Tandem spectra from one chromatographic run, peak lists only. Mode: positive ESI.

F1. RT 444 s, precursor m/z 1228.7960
M/Z: 329.239,439.206,440.538,457.306,557.294,559.358,567.567,573.383,585.425,587.270,667.580,685.429,729.355,759.395,767.531,777.474,785.771,813.676,863.643,877.613,893.856,895.509,913.627,920.573,995.612,1012.217,1023.763,1041.684,1084.464,1106.199,1123.044,1123.683,1140.808,1141.636,1184.763,1210.733
norm. int.: 4,18,4,19,6,3,3,3,3,4,10,31,9,4,3,5,8,8,4,3,3,4,24,3,3,6,8,3,4,4,7,18,14,100,8,4

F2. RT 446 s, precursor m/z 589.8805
M/Z: 572.427,573.405,580.779,581.459
norm. int.: 100,11,23,3

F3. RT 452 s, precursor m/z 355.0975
M/Z: 91.058,100.076,156.139,285.011
norm. int.: 4,10,100,14

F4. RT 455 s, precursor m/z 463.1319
M/Z: 107.015,133.085,157.076,173.158,235.182,236.147,251.865,253.201,258.146,263.152,265.268,269.271,281.117,288.700,295.184,308.378,319.397,328.363,370.340,376.414,379.016,381.256,383.436,384.934,389.393,397.400,400.469,401.465,402.476,405.329,419.448,420.293,421.355,435.418,445.422,446.247
norm. int.: 6,4,2,3,2,3,4,6,3,100,4,4,9,3,5,3,3,3,6,86,3,22,19,4,4,4,4,8,3,28,12,4,4,5,70,96

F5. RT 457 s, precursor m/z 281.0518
M/Z: 79.016,95.130,97.087,105.071,107.144,137.886,141.184,151.137,167.185,185.114,194.126,197.183,200.775,205.226,215.170,218.781,245.278,249.204,263.240
norm. int.: 4,4,3,11,2,2,9,6,2,11,2,5,6,9,12,3,8,16,100

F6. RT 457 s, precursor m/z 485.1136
M/Z: 133.008,146.990,149.057,165.084,167.046,177.051,191.084,207.823,209.150,271.157,284.267,285.216,291.191,309.055,315.305,318.290,333.248,335.279,339.298,351.314,359.143,361.253,380.405,392.114,411.994,423.216,426.301,427.445,429.486,441.414,442.662,452.448,465.752,466.542,467.340,468.395
norm. int.: 28,12,3,7,3,3,3,4,4,5,10,5,23,5,4,4,5,6,5,6,100,10,3,4,4,7,5,4,5,5,5,3,5,17,45,20

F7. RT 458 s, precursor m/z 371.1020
M/Z: 91.058,167.055,267.000,268.980,285.011,299.063,326.252,332.338,339.040,341.228,355.071,357.358
norm. int.: 26,4,6,3,100,8,2,3,4,2,62,2

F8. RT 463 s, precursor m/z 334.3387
M/Z: 90.994,92.074,240.215,241.273
norm. int.: 15,7,35,100

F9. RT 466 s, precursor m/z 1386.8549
M/Z: 329.228,439.226,457.244,557.420,585.351,649.432,667.468,684.890,685.513,784.800,785.557,795.582,813.414,877.404,895.464,912.620,913.552,1013.625,1023.746,1041.602,1105.675,1123.697,1140.958,1141.694,1241.162,1241.880,1251.636,1268.897,1269.784,1333.899,1350.779,1351.770,1368.056,1369.141,1369.835
norm. int.: 3,9,8,4,6,2,14,5,21,3,4,3,10,4,12,4,26,4,3,6,3,11,9,24,4,6,6,4,14,8,8,51,8,28,100

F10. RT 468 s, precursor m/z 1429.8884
M/Z: 457.257,458.378,521.380,558.342,586.455,649.524,667.383,668.515,685.396,767.654,786.448,813.756,814.709,878.710,912.949,914.788,1024.790,1124.545,1142.518,1271.736,1335.472,1371.006,1371.802,1412.073
norm. int.: 38,30,37,21,12,21,40,13,10,33,21,15,6,18,4,20,8,16,26,28,7,86,100,12

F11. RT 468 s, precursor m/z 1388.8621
M/Z: 439.262,440.323,457.304,458.352,668.508,685.513,686.504,687.450,787.557,813.975,815.725,896.888,897.679,913.514,914.596,915.597,1042.008,1042.824,1043.513,1124.881,1125.829,1141.928,1142.756,1143.745,1242.381,1243.936,1269.510,1271.086,1271.927,1335.938,1352.104,1352.991,1353.912,1370.579,1371.809,1372.557
norm. int.: 4,2,3,4,4,7,5,4,2,2,3,2,3,5,10,11,4,2,3,5,4,3,5,6,2,4,3,7,5,6,3,5,29,9,100,3

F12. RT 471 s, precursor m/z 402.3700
M/Z: 146.172,174.038,190.185,261.274,269.283,289.072,309.719,315.176,332.203,344.251,356.359,357.195,384.330,385.186,393.282
norm. int.: 4,18,3,2,5,7,10,18,9,100,10,7,37,11,9

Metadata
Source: Homo sapiens
MS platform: LTQ Orbitrap Velos
Preparation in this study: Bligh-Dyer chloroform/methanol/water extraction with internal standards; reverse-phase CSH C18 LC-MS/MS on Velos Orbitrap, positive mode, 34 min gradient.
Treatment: GFP plasmid
Time: 48 h
Material: cells
Strain: HEK293T
Title: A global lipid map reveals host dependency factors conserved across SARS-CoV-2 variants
